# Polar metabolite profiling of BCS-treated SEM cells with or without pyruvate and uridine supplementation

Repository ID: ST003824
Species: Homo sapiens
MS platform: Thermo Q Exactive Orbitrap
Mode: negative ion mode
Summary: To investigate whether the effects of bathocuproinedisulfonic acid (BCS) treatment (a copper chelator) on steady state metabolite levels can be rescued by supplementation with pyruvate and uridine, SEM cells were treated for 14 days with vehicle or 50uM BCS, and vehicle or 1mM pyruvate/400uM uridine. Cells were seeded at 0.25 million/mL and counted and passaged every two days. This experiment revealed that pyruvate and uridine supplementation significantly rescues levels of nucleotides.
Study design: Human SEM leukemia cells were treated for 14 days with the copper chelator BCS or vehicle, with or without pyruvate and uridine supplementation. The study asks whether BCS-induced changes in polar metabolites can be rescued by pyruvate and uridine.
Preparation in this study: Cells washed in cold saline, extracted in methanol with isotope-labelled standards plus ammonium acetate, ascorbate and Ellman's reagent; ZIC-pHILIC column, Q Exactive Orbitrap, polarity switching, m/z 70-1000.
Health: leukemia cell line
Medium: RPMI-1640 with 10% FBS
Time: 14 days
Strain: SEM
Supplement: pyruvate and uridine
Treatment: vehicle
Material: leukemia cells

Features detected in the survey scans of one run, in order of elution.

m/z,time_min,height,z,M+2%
613.143,10.32,1.9e5,1,-
175.017,10.32,1.5e5,-,-
185.082,10.32,1.3e5,-,-
294.083,10.32,1.2e5,-,-
276.072,10.32,9.8e4,-,-
424.054,10.32,8.7e4,-,-
154.981,10.32,7.9e4,-,-
559.098,10.32,7.4e4,-,-
167.038,10.32,6.6e4,-,-
407.028,10.34,1.4e6,1,-
406.031,10.34,4.0e5,-,-
201.113,10.34,1.1e5,-,-
440.998,10.34,9.2e4,-,-
174.964,10.34,8.4e4,-,-
174.041,10.34,7.3e4,-,-
175.087,10.34,6.9e4,-,-
105.019,10.37,1.0e6,-,-
175.017,10.37,1.6e5,-,-
108.004,10.37,1.6e5,-,-
185.987,10.37,1.3e5,-,-
422.075,10.37,9.7e4,-,-
290.990,10.37,7.8e4,-,-
135.971,10.37,7.2e4,-,-
102.020,10.37,6.8e4,-,-
198.062,10.37,6.7e4,-,-
377.035,10.39,6.9e4,-,-
117.019,10.40,8.5e5,-,-
755.080,10.40,1.5e5,-,-
200.174,10.40,6.8e4,-,-
423.022,10.41,6.9e5,1,-
422.026,10.41,1.8e5,-,-
275.125,10.41,6.5e4,-,-
415.037,10.42,1.9e5,-,-
197.995,10.42,1.7e5,-,-
399.042,10.42,1.1e5,-,-
421.024,10.42,1.1e5,-,-
321.046,10.42,9.5e4,-,-
127.076,10.42,8.0e4,-,-
153.019,10.42,7.7e4,-,-
166.996,10.42,6.8e4,-,-
228.996,10.45,3.0e5,1,-
102.028,10.45,1.2e5,-,-
197.912,10.45,8.7e4,-,-
437.019,10.47,1.4e5,1,-
459.002,10.47,8.3e4,-,-
121.029,10.47,7.6e5,-,-
115.040,10.47,2.7e5,-,-
393.004,10.47,1.2e5,-,-
153.990,10.47,6.7e4,-,-
335.976,10.49,1.5e5,1,-
578.960,10.50,1.3e6,1,14
115.076,10.50,8.0e5,-,-
201.004,10.50,2.8e5,-,-
379.965,10.50,1.6e5,-,-
133.087,10.50,7.1e4,-,-
88.040,10.52,7.2e4,-,-
310.057,10.54,1.7e5,1,-
197.996,10.55,2.2e5,-,-
170.009,10.55,9.3e4,-,-
125.002,10.55,6.9e4,-,-
140.012,10.57,8.8e4,-,-
93.001,10.57,8.2e4,-,-
381.981,10.60,1.3e6,1,9
103.004,10.60,2.3e5,-,-
197.977,10.60,2.2e5,-,-
172.958,10.60,1.5e5,-,-
197.999,10.60,8.6e4,-,-
531.976,10.60,8.5e4,1,-
115.004,10.62,1.1e6,-,-
257.981,10.62,2.3e5,1,26
359.043,10.62,1.2e5,-,-
374.042,10.62,8.3e4,-,-
115.076,10.65,8.5e5,-,-
172.025,10.65,2.5e5,-,-
323.062,10.65,1.4e5,-,-
86.025,10.65,1.4e5,-,-
351.057,10.65,1.1e5,-,-
198.060,10.65,9.8e4,-,-
219.968,10.65,7.8e4,-,-
182.009,10.68,5.4e5,1,-
333.059,10.68,3.6e5,1,-
283.030,10.68,1.7e5,-,-
215.033,10.68,1.1e5,-,-
377.017,10.68,9.1e4,-,-
322.045,10.68,8.2e4,-,-
155.071,10.68,8.1e4,-,-
193.008,10.68,7.1e4,-,-
159.030,10.68,7.1e4,-,-
174.017,10.68,6.4e4,-,-
365.036,10.70,1.4e6,-,-
359.120,10.70,2.2e5,-,-
395.064,10.70,1.5e5,-,-
361.023,10.70,1.3e5,-,-
397.080,10.70,1.2e5,-,-
367.105,10.70,1.1e5,-,-
284.041,10.70,9.9e4,-,-
357.027,10.70,9.4e4,-,-
261.109,10.70,9.0e4,-,-
373.022,10.70,8.4e4,-,-
134.018,10.70,1.1e6,-,-
161.046,10.70,9.2e5,1,-
201.038,10.70,3.0e5,-,-
125.024,10.70,1.5e5,-,-
170.993,10.70,1.5e5,-,-
116.983,10.70,1.2e5,-,-
410.047,10.70,1.1e5,-,-
363.074,10.70,1.1e5,-,-
141.019,10.70,9.6e4,-,-
127.076,10.70,8.7e4,-,-
334.031,10.70,7.6e4,-,-
321.064,10.73,8.2e5,1,-
351.038,10.73,3.5e5,1,-
379.068,10.73,2.6e5,-,-
366.040,10.73,2.4e5,-,-
236.988,10.73,2.4e5,1,-
349.041,10.73,2.4e5,-,-
320.067,10.73,2.0e5,-,-
221.060,10.73,1.5e5,-,-
332.030,10.73,1.4e5,-,-
177.004,10.73,1.3e5,-,-
133.021,10.73,1.3e5,-,-
133.054,10.73,1.3e5,-,-
319.012,10.73,1.1e5,-,-
277.033,10.73,1.0e5,-,-
314.965,10.73,9.1e4,-,-
219.036,10.73,8.4e4,-,-
206.030,10.73,7.1e4,-,-
361.058,10.73,6.9e4,-,-
189.004,10.73,6.5e4,-,-
330.047,10.73,6.5e4,-,-
317.032,10.75,1.2e6,1,-
275.021,10.75,6.6e5,1,-
333.027,10.75,5.3e5,-,-
316.036,10.75,2.7e5,-,-
315.017,10.75,2.5e5,1,-
274.025,10.75,1.7e5,-,-
239.077,10.75,1.7e5,-,-
314.020,10.75,6.7e4,-,-
307.031,10.75,5.3e5,1,-
309.046,10.75,3.7e5,-,-
259.022,10.75,1.4e5,-,-
299.015,10.75,1.2e5,-,-
154.996,10.75,7.7e4,-,-
303.036,10.77,9.1e4,1,54
121.029,10.78,7.0e5,-,-
135.018,10.78,3.5e5,-,-
174.013,10.78,3.0e5,-,-
286.919,10.78,1.8e5,-,-
273.073,10.78,9.5e4,-,-
350.041,10.78,8.5e4,-,-
308.992,10.78,8.1e4,-,-
143.035,10.78,7.3e4,-,-
96.970,10.80,1.1e6,-,-
133.009,10.80,2.0e5,-,-
347.026,10.80,1.3e5,-,-
174.947,10.80,8.3e4,-,-
112.988,10.83,3.6e5,-,-
169.087,10.83,1.1e5,-,-
168.984,10.83,6.5e4,-,-
88.988,10.85,2.3e5,-,-
380.064,10.88,8.2e5,1,-
349.022,10.88,4.0e5,1,-
168.991,10.88,3.4e5,-,-
389.017,10.88,2.0e5,-,-
348.026,10.88,1.3e5,-,-
391.033,10.90,1.0e6,1,-
390.037,10.90,2.1e5,-,-
404.028,10.90,8.5e4,1,-
425.038,10.90,4.6e5,-,-
197.977,10.90,2.4e5,-,-
445.053,10.90,2.3e5,1,-
393.012,10.90,1.8e5,-,-
197.914,10.90,1.1e5,-,-
326.974,10.90,9.8e4,-,-
146.025,10.90,7.6e4,-,-
249.061,10.90,6.4e4,-,-
377.013,10.92,1.4e5,-,-
261.948,10.93,9.2e5,-,-
364.991,10.93,4.1e5,1,-
257.981,10.93,3.5e5,-,-
135.023,10.93,2.4e5,-,-
78.959,10.93,1.5e5,-,-
503.054,10.93,1.5e5,-,-
138.986,10.93,1.4e5,-,-
134.988,10.93,1.4e5,-,-
480.982,10.93,9.9e4,-,-
381.048,10.93,9.8e4,-,-
197.999,10.93,9.6e4,-,-
606.074,10.93,9.0e4,-,-
174.041,10.93,8.7e4,-,-
265.020,10.93,8.3e4,-,-
426.937,10.93,7.2e4,-,-
177.092,10.93,6.7e4,-,-
259.984,10.93,6.6e4,-,-
75.009,10.96,1.0e6,-,-
112.988,10.96,3.3e5,-,-
183.103,10.96,9.7e4,-,-
445.005,10.96,9.4e4,-,-
153.990,10.96,7.3e4,-,-
117.019,10.98,8.6e5,-,-
135.024,10.98,5.7e5,-,-
228.996,10.98,5.5e5,1,-
310.988,10.98,2.3e5,-,-
298.047,10.98,1.1e5,-,-
474.973,10.98,1.1e5,-,-
207.004,10.98,1.0e5,-,-
262.952,10.98,9.1e4,-,-
263.944,10.98,8.8e4,-,-
141.092,10.98,8.1e4,-,-
546.987,10.98,8.0e4,-,-
193.008,10.98,7.2e4,-,-
452.991,11.00,2.0e5,-,-
459.001,11.01,4.1e5,1,-
157.012,11.01,3.4e5,-,-
365.084,11.01,2.9e5,-,-
135.037,11.01,1.9e5,-,-
357.970,11.01,1.5e5,-,-
217.035,11.01,9.8e4,-,-
667.021,11.01,8.5e4,-,-
135.012,11.01,7.9e4,-,-
332.062,11.03,6.2e5,1,-
88.988,11.03,5.2e5,-,-
279.052,11.03,2.0e5,-,-
182.997,11.03,1.7e5,-,-
534.968,11.03,1.2e5,1,-
105.757,11.03,9.3e4,-,-
350.976,11.03,7.9e4,-,-
675.084,11.03,7.8e4,-,-
172.142,11.03,6.9e4,-,-
290.008,11.03,6.9e4,-,-
422.963,11.05,2.1e5,1,-
117.019,11.06,1.0e6,-,-
415.037,11.06,5.4e5,1,5
99.009,11.06,5.3e5,-,-
134.987,11.06,2.3e5,-,-
457.995,11.06,1.3e5,-,-
135.039,11.06,1.1e5,-,-
135.045,11.06,1.0e5,-,-
422.786,11.06,9.9e4,-,-
161.036,11.06,9.3e4,-,-
200.174,11.06,8.2e4,-,-
269.212,11.06,7.3e4,-,-
148.994,11.06,6.6e4,-,-
422.976,11.08,1.5e5,-,-
795.056,11.08,1.5e5,-,-
757.968,11.08,9.8e4,-,-
456.993,11.10,6.5e5,-,-
423.082,11.10,2.2e5,-,-
423.070,11.10,1.8e5,-,-
307.047,11.10,1.6e5,-,-
423.099,11.10,7.1e4,-,-
351.038,11.11,3.4e5,1,-
263.976,11.11,2.4e5,-,-
264.474,11.11,1.9e5,-,-
438.982,11.11,1.5e5,1,-
93.019,11.11,1.0e5,-,-
549.968,11.11,9.0e4,-,-
735.982,11.13,4.6e5,1,18
78.959,11.13,1.3e5,-,-
576.032,11.13,1.0e5,1,-
350.041,11.13,9.8e4,-,-
166.040,11.13,9.3e4,-,-
751.965,11.13,8.8e4,-,-
587.029,11.13,8.4e4,-,-
90.971,11.13,7.7e4,-,-
563.936,11.13,7.3e4,-,-
199.134,11.13,6.6e4,-,-
379.033,11.15,1.1e6,1,-
516.973,11.15,7.1e4,-,-
263.475,11.16,1.1e6,-,-
368.008,11.16,6.4e5,1,4
426.021,11.16,5.6e5,1,-
362.041,11.16,4.3e5,-,-
282.020,11.16,3.4e5,2,-
378.036,11.16,2.5e5,-,-
545.968,11.16,2.0e5,1,-
213.007,11.16,1.8e5,-,-
408.031,11.16,1.4e5,-,-
424.055,11.16,1.2e5,-,-
744.087,11.16,1.2e5,-,-
281.464,11.16,6.6e4,-,-
587.978,11.18,1.2e5,1,20
135.025,11.18,2.4e5,-,-
150.002,11.18,1.1e5,-,-
392.904,11.18,8.3e4,-,-
402.995,11.21,9.0e5,1,3
372.003,11.21,6.0e5,-,-
106.996,11.21,5.1e5,-,-
197.978,11.21,2.4e5,-,-
289.115,11.21,1.9e5,-,-
261.966,11.21,8.9e4,-,-
153.990,11.21,7.6e4,-,-
583.108,11.21,6.7e4,-,-
189.052,11.21,6.6e4,-,-
580.026,11.23,1.8e5,1,-
99.009,11.23,5.8e5,-,-
173.082,11.23,1.2e5,-,-
299.044,11.23,6.8e4,-,-
425.037,11.25,5.5e5,-,-
241.012,11.25,2.4e5,-,-
373.006,11.25,9.4e4,-,-
406.031,11.26,2.1e5,-,-
424.041,11.26,1.5e5,-,-
177.092,11.26,6.7e4,-,-
407.028,11.28,7.6e5,-,-
111.009,11.29,8.8e5,-,-
117.019,11.29,7.7e5,-,-
121.029,11.29,7.5e5,-,-
171.103,11.29,2.7e5,-,-
353.009,11.29,1.1e5,-,-
588.012,11.29,1.1e5,-,-
135.072,11.29,1.1e5,-,-
178.992,11.29,1.0e5,-,-
135.971,11.29,8.1e4,-,-
362.051,11.29,6.9e4,-,-
132.030,11.31,2.9e5,-,-
175.035,11.31,2.8e5,-,-
108.004,11.31,2.2e5,-,-
153.990,11.31,7.5e4,-,-
135.945,11.34,8.5e4,-,-
134.989,11.34,8.1e4,-,-
87.009,11.36,3.6e5,-,-
135.025,11.36,1.2e5,-,-
566.081,11.36,9.3e4,-,-
388.966,11.36,8.2e4,-,-
408.059,11.39,3.3e5,-,-
404.028,11.39,8.7e4,-,-
170.009,11.39,8.2e4,-,-
78.959,11.41,1.0e5,-,-
239.003,11.41,9.6e4,-,-
578.960,11.43,8.8e5,-,-
347.003,11.43,6.9e4,-,-
362.997,11.44,3.1e5,1,-
134.046,11.44,2.4e5,-,-
422.038,11.44,2.0e5,-,-
288.976,11.44,1.5e5,-,-
341.073,11.44,9.0e4,-,-
235.046,11.44,8.4e4,-,-
146.046,11.44,7.3e4,-,-
134.988,11.44,6.6e4,-,-
391.033,11.46,1.0e6,1,-
390.036,11.46,2.5e5,-,-
381.049,11.46,7.2e4,-,-
154.975,11.46,9.1e5,-,-
106.996,11.46,7.1e5,-,-
303.083,11.46,6.7e5,1,3
206.030,11.46,3.5e5,-,-
285.073,11.46,2.5e5,1,-
198.986,11.46,2.4e5,-,-
335.006,11.46,2.3e5,-,-
579.963,11.46,2.1e5,-,-
580.957,11.46,1.5e5,1,-
503.055,11.46,9.9e4,-,-
426.041,11.46,9.5e4,-,-
395.968,11.48,6.4e5,-,-
396.961,11.48,3.5e5,-,-
364.991,11.48,2.8e5,1,-
257.981,11.48,1.9e5,-,-
118.998,11.49,9.5e5,1,-
149.009,11.49,2.7e5,-,-
407.062,11.49,9.0e4,-,-
459.065,11.49,7.5e4,-,-
421.043,11.49,6.9e4,-,-
546.987,11.52,1.8e5,1,-
184.986,11.52,1.5e5,-,-
245.030,11.52,8.9e4,-,-
197.909,11.52,8.5e4,-,-
295.030,11.52,6.7e4,-,-
426.069,11.54,1.1e6,-,-
197.995,11.54,3.1e5,-,-
402.011,11.54,2.8e5,1,-
151.994,11.54,2.8e5,-,-
335.043,11.54,1.6e5,-,-
365.036,11.54,8.1e4,-,-
117.019,11.57,6.5e5,1,-
87.009,11.57,4.3e5,-,-
425.073,11.57,3.0e5,-,-
197.977,11.57,2.7e5,-,-
381.981,11.57,2.5e5,1,-
100.040,11.57,8.0e4,-,-
175.017,11.57,6.9e4,-,-
108.004,11.59,2.5e5,-,-
427.074,11.59,1.5e5,-,-
175.032,11.59,7.9e4,-,-
383.017,11.59,7.7e4,1,-
192.023,11.59,7.4e4,-,-
100.985,11.59,7.1e4,-,-
277.056,11.59,6.9e4,-,-
385.062,11.62,1.1e5,1,-
219.968,11.62,1.1e5,-,-
112.999,11.62,7.8e4,-,-
197.978,11.64,3.3e5,-,-
367.052,11.64,3.2e5,1,-
112.988,11.64,2.5e5,-,-
197.914,11.64,1.4e5,-,-
168.981,11.64,1.2e5,-,-
153.990,11.64,9.5e4,-,-
175.017,11.64,7.8e4,-,-
197.995,11.67,3.0e5,-,-
517.996,11.67,2.1e5,1,-
